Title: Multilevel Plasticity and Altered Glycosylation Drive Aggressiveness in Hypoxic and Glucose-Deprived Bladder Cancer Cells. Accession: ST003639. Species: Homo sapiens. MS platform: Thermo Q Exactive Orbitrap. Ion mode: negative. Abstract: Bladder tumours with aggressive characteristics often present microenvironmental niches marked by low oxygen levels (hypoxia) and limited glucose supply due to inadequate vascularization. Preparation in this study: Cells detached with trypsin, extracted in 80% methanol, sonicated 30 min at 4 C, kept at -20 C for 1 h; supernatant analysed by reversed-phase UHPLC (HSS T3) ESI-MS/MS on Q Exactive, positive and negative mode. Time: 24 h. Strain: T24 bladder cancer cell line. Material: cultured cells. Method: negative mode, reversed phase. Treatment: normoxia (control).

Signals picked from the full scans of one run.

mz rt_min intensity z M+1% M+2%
164.947 1.01 2.3e5 - - -
302.535 1.01 2.1e5 - - -
216.894 1.01 2.0e5 - - -
402.996 1.01 2.0e5 - - -
169.899 1.01 1.9e5 - - -
249.867 1.01 1.8e5 - - -
234.860 1.01 1.6e5 - - -
226.065 1.01 1.2e5 - - -
130.957 1.01 1.0e5 - - -
188.853 1.01 1.0e5 - - -
322.789 1.01 8.3e4 - - -
114.055 1.03 6.9e5 - - -
160.849 1.03 4.2e5 - - -
174.947 1.03 3.5e5 - - -
174.915 1.03 2.5e5 - - -
354.063 1.03 1.5e5 - - -
254.882 1.03 1.3e5 - - -
244.816 1.03 9.9e4 - - -
121.943 1.05 3.6e5 - - -
251.864 1.05 1.9e5 - - -
304.781 1.05 9.1e4 - - -
195.821 1.07 2.8e5 - - -
253.827 1.07 2.2e5 - - -
228.852 1.07 1.9e5 - - -
140.917 1.07 1.7e5 - - -
261.814 1.07 1.4e5 - - -
171.896 1.07 9.5e4 - - -
222.916 1.07 9.2e4 - - -
256.823 1.09 3.1e5 - - -
258.820 1.09 2.7e5 - - -
118.930 1.09 1.9e5 - - -
244.825 1.09 1.5e5 - - -
253.861 1.09 1.4e5 - - -
341.896 1.09 1.4e5 - - -
219.970 1.09 7.8e4 - - -
188.020 1.09 7.7e4 - - -
154.898 1.11 6.8e5 - - -
104.953 1.11 3.4e5 - - -
170.946 1.11 2.3e5 - - -
138.920 1.11 1.9e5 - - -
